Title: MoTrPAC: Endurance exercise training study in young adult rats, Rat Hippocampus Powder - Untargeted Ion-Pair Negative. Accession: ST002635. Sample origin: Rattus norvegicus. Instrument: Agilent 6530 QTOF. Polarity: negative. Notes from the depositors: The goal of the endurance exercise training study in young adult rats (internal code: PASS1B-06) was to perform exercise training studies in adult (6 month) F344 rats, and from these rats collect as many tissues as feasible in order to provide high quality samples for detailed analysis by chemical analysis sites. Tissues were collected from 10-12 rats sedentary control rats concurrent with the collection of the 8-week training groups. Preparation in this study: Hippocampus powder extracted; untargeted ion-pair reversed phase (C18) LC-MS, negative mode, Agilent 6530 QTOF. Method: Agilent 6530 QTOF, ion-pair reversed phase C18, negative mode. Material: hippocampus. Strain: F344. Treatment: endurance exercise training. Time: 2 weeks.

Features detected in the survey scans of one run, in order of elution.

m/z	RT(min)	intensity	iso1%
1077.060	6.28	1.3e3	35
943.004	6.28	1.0e3	-
358.949	6.35	1.6e3	-
976.905	6.35	1.0e3	-
774.936	6.38	1.3e3	-
99.926	6.38	1.2e3	-
243.968	6.40	1.5e3	-
531.062	6.48	1.3e3	-
89.025	6.50	4.3e3	-
419.049	6.50	2.3e3	-
406.317	6.52	2.2e3	24
489.043	6.55	3.6e3	-
483.049	6.55	2.1e3	-
453.038	6.55	1.3e3	-
771.053	6.55	1.2e3	-
511.023	6.55	1.0e3	-
582.145	6.55	9.8e2	-
571.044	6.57	2.4e3	-
505.031	6.57	1.4e3	-
289.033	6.57	1.3e3	-
448.978	6.57	9.7e2	-
549.063	6.58	4.4e3	30
358.949	6.58	2.4e3	-
229.012	6.58	1.5e3	-
609.083	6.58	1.2e3	-
547.055	6.58	1.1e3	-
539.004	6.58	1.1e3	-
525.073	6.60	3.9e3	-
579.074	6.60	3.6e3	-
801.064	6.60	2.2e3	33
96.970	6.60	1.7e3	-
921.021	6.60	1.6e3	-
543.096	6.60	1.5e3	-
660.993	6.60	1.3e3	-
758.970	6.60	1.3e3	-
601.058	6.60	1.3e3	-
371.036	6.60	1.2e3	-
499.013	6.60	1.2e3	-
59.015	6.60	1.2e3	-
943.005	6.60	1.2e3	-
667.010	6.60	1.0e3	-
135.030	6.60	9.9e2	-
807.086	6.60	9.4e2	-
967.000	6.60	9.3e2	-
541.035	6.62	4.1e3	-
639.011	6.62	2.5e3	-
823.047	6.62	2.0e3	-
669.020	6.62	1.7e3	-
265.042	6.62	1.4e3	-
191.020	6.62	1.3e3	-
438.997	6.62	1.1e3	-
116.929	6.63	2.5e3	-
203.083	6.63	1.8e3	-
509.085	6.63	1.3e3	-
490.993	6.63	1.0e3	-
780.953	6.63	9.8e2	-
936.993	6.63	9.5e2	-
520.996	6.65	1.2e3	-
324.087	6.65	1.0e3	-
735.028	6.67	1.6e3	-
833.003	6.67	1.2e3	-
1051.947	6.68	1.6e3	60
178.886	6.68	1.5e3	-
1037.933	6.68	1.3e3	-
1026.995	6.68	1.2e3	-
766.974	6.68	9.9e2	-
713.049	6.70	2.9e3	-
453.019	6.70	2.8e3	-
647.014	6.70	2.6e3	-
907.042	6.70	2.0e3	-
744.989	6.70	2.0e3	-
491.054	6.70	1.7e3	-
672.942	6.70	1.5e3	-
550.994	6.70	1.5e3	-
841.009	6.70	1.4e3	-
872.953	6.70	1.3e3	-
1126.962	6.70	1.3e3	-
253.051	6.70	1.2e3	-
1034.997	6.70	1.1e3	-
640.998	6.70	1.1e3	-
421.066	6.70	1.0e3	-
864.949	6.70	9.3e2	-
917.003	6.72	2.0e3	-
938.979	6.72	1.8e3	53
834.996	6.72	1.5e3	-
932.970	6.72	1.3e3	-
1142.941	6.72	1.3e3	-
964.908	6.72	1.2e3	-
534.188	6.72	1.1e3	-
1024.984	6.72	9.8e2	-
776.930	6.72	9.4e2	-
1013.023	6.73	3.0e3	27
1110.998	6.73	2.2e3	-
1179.015	6.73	2.1e3	40
1007.006	6.73	2.1e3	-
1104.986	6.73	1.6e3	-
1079.055	6.73	1.5e3	-
350.979	6.73	1.4e3	-
885.057	6.73	1.4e3	-
1028.988	6.73	1.2e3	-
471.000	6.73	1.1e3	-
1095.025	6.73	1.0e3	-
1132.973	6.73	1.0e3	-
1120.970	6.73	9.6e2	-
774.976	6.73	9.6e2	-
473.064	6.73	9.5e2	-
78.960	6.75	4.4e3	-
552.984	6.75	3.9e3	-
1112.985	6.75	3.7e3	26
746.978	6.75	3.7e3	-
724.992	6.75	3.4e3	-
1185.036	6.75	3.1e3	-
1016.967	6.75	2.7e3	37
1134.967	6.75	1.8e3	33
1044.964	6.75	1.7e3	46
574.965	6.75	1.7e3	-
1000.998	6.75	1.6e3	-
985.019	6.75	1.4e3	-
768.960	6.75	1.4e3	-
300.048	6.75	1.3e3	-
813.010	6.75	1.2e3	-
994.984	6.75	1.2e3	-
1108.978	6.75	1.2e3	-
1163.049	6.75	1.1e3	-
478.945	6.75	1.0e3	-
1188.980	6.75	9.8e2	-
1022.982	6.77	4.4e3	-
918.993	6.77	4.2e3	-
634.992	6.77	4.1e3	-
462.978	6.77	4.0e3	-
897.008	6.77	3.8e3	-
724.996	6.77	3.2e3	-
1075.037	6.77	2.6e3	-
1038.953	6.77	2.4e3	34
822.972	6.77	2.0e3	-
1194.997	6.77	1.9e3	-
440.994	6.77	1.9e3	-
650.957	6.77	1.9e3	-
666.056	6.77	1.9e3	-
1069.019	6.77	1.8e3	-
742.967	6.77	1.4e3	-
570.954	6.77	1.4e3	-
678.954	6.77	1.3e3	-
914.984	6.77	1.0e3	-
752.994	6.78	3.4e3	-
656.973	6.78	3.2e3	-
940.974	6.78	2.9e3	-
1118.999	6.78	2.8e3	-
850.970	6.78	2.8e3	-
386.985	6.78	2.0e3	-
946.987	6.78	2.0e3	-
844.954	6.78	2.0e3	-
477.016	6.78	1.6e3	-
948.950	6.78	1.6e3	-
866.936	6.78	1.6e3	-
580.979	6.78	1.5e3	-
1060.932	6.78	1.4e3	-
570.282	6.78	1.3e3	-
494.046	6.78	1.2e3	-
956.961	6.78	1.2e3	-
754.953	6.78	1.0e3	-
484.959	6.80	2.9e3	-
491.033	6.80	1.6e3	-
389.097	6.82	3.1e3	-
688.053	6.82	3.0e3	-
760.102	6.82	2.6e3	-
1054.060	6.82	2.2e3	-
1152.033	6.82	1.6e3	-
1076.041	6.82	1.3e3	-
829.992	6.82	1.2e3	-
995.135	6.83	4.4e3	49
516.039	6.83	4.3e3	-
1099.128	6.83	3.8e3	52
851.120	6.83	3.1e3	-
679.105	6.83	2.5e3	-
1196.150	6.83	2.3e3	-
1024.134	6.83	2.1e3	-
982.021	6.83	1.8e3	-
921.096	6.83	1.8e3	-
1176.175	6.83	1.6e3	-
486.047	6.83	1.4e3	-
983.003	6.83	9.8e2	-
749.086	6.85	4.4e3	24
905.131	6.85	4.0e3	-
1130.205	6.85	3.8e3	-
1114.237	6.85	3.5e3	67
1170.159	6.85	3.3e3	56
1084.166	6.85	2.4e3	-
841.094	6.85	2.2e3	-
691.061	6.85	2.2e3	-
448.071	6.85	2.0e3	-
580.121	6.85	1.9e3	-
1056.168	6.85	1.8e3	-
843.089	6.85	1.8e3	-
1193.754	6.85	1.7e3	-
1020.125	6.85	1.5e3	-
324.087	6.85	1.4e3	-
1096.128	6.85	1.4e3	-
1189.756	6.85	1.4e3	112
1079.155	6.85	1.2e3	-
767.056	6.85	1.2e3	-
1133.210	6.85	1.0e3	-
1077.723	6.85	1.0e3	-
734.121	6.87	3.9e3	60
1040.203	6.87	3.5e3	-
1170.781	6.87	3.3e3	100
670.081	6.87	3.0e3	-
608.136	6.87	1.8e3	-
177.035	6.87	1.8e3	-
1181.771	6.87	1.6e3	102
739.041	6.87	1.6e3	-
1183.268	6.87	1.6e3	-
740.040	6.87	1.4e3	-
325.991	6.87	1.4e3	-
609.132	6.87	1.3e3	-
1178.766	6.87	1.2e3	-
1153.751	6.87	1.0e3	-
1122.771	6.88	4.1e3	77
1159.791	6.88	3.6e3	90
1133.764	6.88	3.1e3	95
920.243	6.88	2.6e3	-
254.079	6.88	2.3e3	-
1103.750	6.88	1.7e3	-
1144.757	6.88	1.6e3	105
160.008	6.88	1.2e3	-
743.044	6.88	1.2e3	-
568.113	6.88	1.1e3	-
1084.774	6.90	3.1e3	112
288.066	6.90	2.4e3	-
666.076	6.90	2.2e3	-
1095.767	6.90	2.1e3	100
738.040	6.90	1.6e3	-
1092.760	6.90	1.4e3	-
1018.220	6.90	1.2e3	-
508.101	6.90	1.1e3	-
1047.206	6.90	1.0e3	-
314.065	6.90	9.4e2	-
143.046	6.92	2.7e3	-
1151.760	6.92	2.1e3	-
741.041	6.92	1.9e3	-
1141.272	6.92	1.7e3	148
667.080	6.92	1.7e3	-
129.021	6.92	1.4e3	-
1172.766	6.92	1.3e3	-
1130.280	6.92	1.2e3	-
520.092	6.92	1.1e3	-
361.998	6.92	1.0e3	-
1000.142	6.93	3.7e3	-
476.076	6.93	3.4e3	-
1037.198	6.93	3.1e3	41
999.147	6.93	2.6e3	-
128.036	6.93	2.2e3	-
1054.218	6.93	1.9e3	-
1188.190	6.93	1.9e3	72
1132.117	6.93	1.7e3	80
803.056	6.93	1.5e3	-
791.097	6.93	1.4e3	-
805.140	6.93	1.2e3	-
498.056	6.93	9.8e2	-
1098.178	6.95	3.8e3	46
785.083	6.95	2.9e3	45
1092.168	6.95	2.8e3	51
456.017	6.95	2.7e3	-
730.114	6.95	2.5e3	-
1070.179	6.95	2.1e3	-
941.129	6.95	2.1e3	-
936.197	6.95	1.8e3	46
473.989	6.95	1.5e3	-
667.131	6.95	1.5e3	-
1114.149	6.95	1.5e3	-
1175.183	6.95	1.2e3	-
495.085	6.95	1.1e3	-
1110.136	6.95	1.1e3	-
607.964	6.95	1.0e3	-
171.008	6.95	9.8e2	-
903.090	6.97	4.2e3	-
462.033	6.97	4.0e3	22
1015.084	6.97	3.3e3	46
538.025	6.97	2.6e3	-
629.114	6.97	2.5e3	-
875.088	6.97	2.4e3	-
701.983	6.97	2.3e3	-
560.009	6.97	2.2e3	-
612.063	6.97	2.1e3	-
1001.068	6.97	2.1e3	-
1031.052	6.97	2.0e3	-
937.030	6.97	1.8e3	-
695.090	6.97	1.6e3	-
995.050	6.97	1.6e3	-
861.076	6.97	1.5e3	-
585.983	6.97	1.3e3	-
634.046	6.97	1.3e3	-
865.160	6.97	1.1e3	-
957.097	6.97	1.0e3	-
1031.987	6.98	4.1e3	-
819.995	6.98	3.0e3	-
446.098	6.98	3.0e3	-
680.000	6.98	3.0e3	-
210.911	6.98	2.9e3	-
813.975	6.98	2.6e3	-
589.992	6.98	2.2e3	-
222.978	6.98	2.2e3	-
288.120	6.98	2.0e3	-
753.180	6.98	2.0e3	-
448.113	6.98	1.8e3	-
1143.040	6.98	1.7e3	-
178.885	6.98	1.6e3	-
889.074	6.98	1.5e3	-
1037.069	6.98	1.5e3	-
919.054	6.98	1.5e3	-
799.961	6.98	1.4e3	-
1149.064	6.98	1.3e3	-
665.983	6.98	1.3e3	-
746.038	6.98	1.3e3	-
316.098	6.98	1.2e3	-
791.993	6.98	1.1e3	-
1165.026	6.98	1.1e3	-
719.957	6.98	1.1e3	-
1129.028	6.98	1.1e3	-
917.972	6.98	1.0e3	-
490.929	7.00	3.6e3	-
947.950	7.00	2.3e3	-
596.903	7.00	2.1e3	-
672.004	7.00	2.1e3	-
484.912	7.00	2.0e3	-
730.877	7.00	1.9e3	-
708.002	7.00	1.9e3	-
953.970	7.00	1.7e3	-
835.958	7.00	1.7e3	-
969.933	7.00	1.4e3	-
596.010	7.00	1.4e3	-
841.976	7.00	1.2e3	-
693.990	7.00	1.1e3	-
723.964	7.00	1.1e3	-
372.920	7.00	1.1e3	-
692.054	7.00	1.0e3	-
857.943	7.00	1.0e3	-
805.977	7.02	2.5e3	-
752.859	7.02	2.4e3	-
244.961	7.02	2.3e3	-
356.953	7.02	2.3e3	-
1051.949	7.02	1.8e3	39
618.885	7.02	1.6e3	-
933.938	7.02	1.4e3	-
475.983	7.02	1.1e3	-
1067.913	7.02	1.0e3	-
864.848	7.02	9.7e2	-
110.985	7.03	3.4e3	-
378.934	7.03	2.6e3	-
512.912	7.03	1.9e3	-
506.894	7.03	1.9e3	-
558.079	7.03	1.8e3	-
474.981	7.03	1.5e3	-
602.927	7.03	1.4e3	-
611.145	7.03	1.2e3	-
640.870	7.03	1.2e3	-
886.834	7.03	1.0e3	-
610.888	7.03	9.7e2	-
524.865	7.03	9.7e2	-
362.986	7.05	1.8e3	-
630.936	7.05	1.2e3	-
608.956	7.05	1.1e3	-
341.006	7.07	1.3e3	-
957.969	7.07	1.0e3	-
496.959	7.08	1.6e3	-
96.970	7.08	1.4e3	-
229.012	7.12	2.8e3	-
423.004	7.12	1.1e3	-
672.258	7.13	2.2e3	35
454.963	7.13	9.9e2	-
914.101	7.15	2.7e3	35
116.929	7.15	2.7e3	-
130.945	7.15	2.3e3	-
347.103	7.15	2.2e3	-
930.061	7.15	1.5e3	-
991.166	7.15	1.3e3	58
812.044	7.15	1.2e3	-
1108.116	7.15	1.0e3	-
906.136	7.17	3.6e3	33
1010.211	7.17	3.3e3	53
638.024	7.17	3.1e3	-
328.937	7.17	2.4e3	-
820.088	7.17	1.8e3	-
894.046	7.17	1.8e3	58
818.057	7.17	1.8e3	-
856.099	7.17	1.5e3	-
1086.135	7.17	1.3e3	-
178.018	7.17	1.2e3	-
880.033	7.17	1.1e3	-
832.101	7.17	1.1e3	-
468.129	7.18	2.8e3	-
563.040	7.18	2.1e3	-
802.023	7.18	1.5e3	-
902.091	7.18	1.3e3	-
655.994	7.18	9.9e2	-
963.156	7.20	4.4e3	43
982.150	7.20	2.5e3	-
1016.139	7.20	2.4e3	61
1064.624	7.20	2.2e3	97
652.046	7.20	1.8e3	-
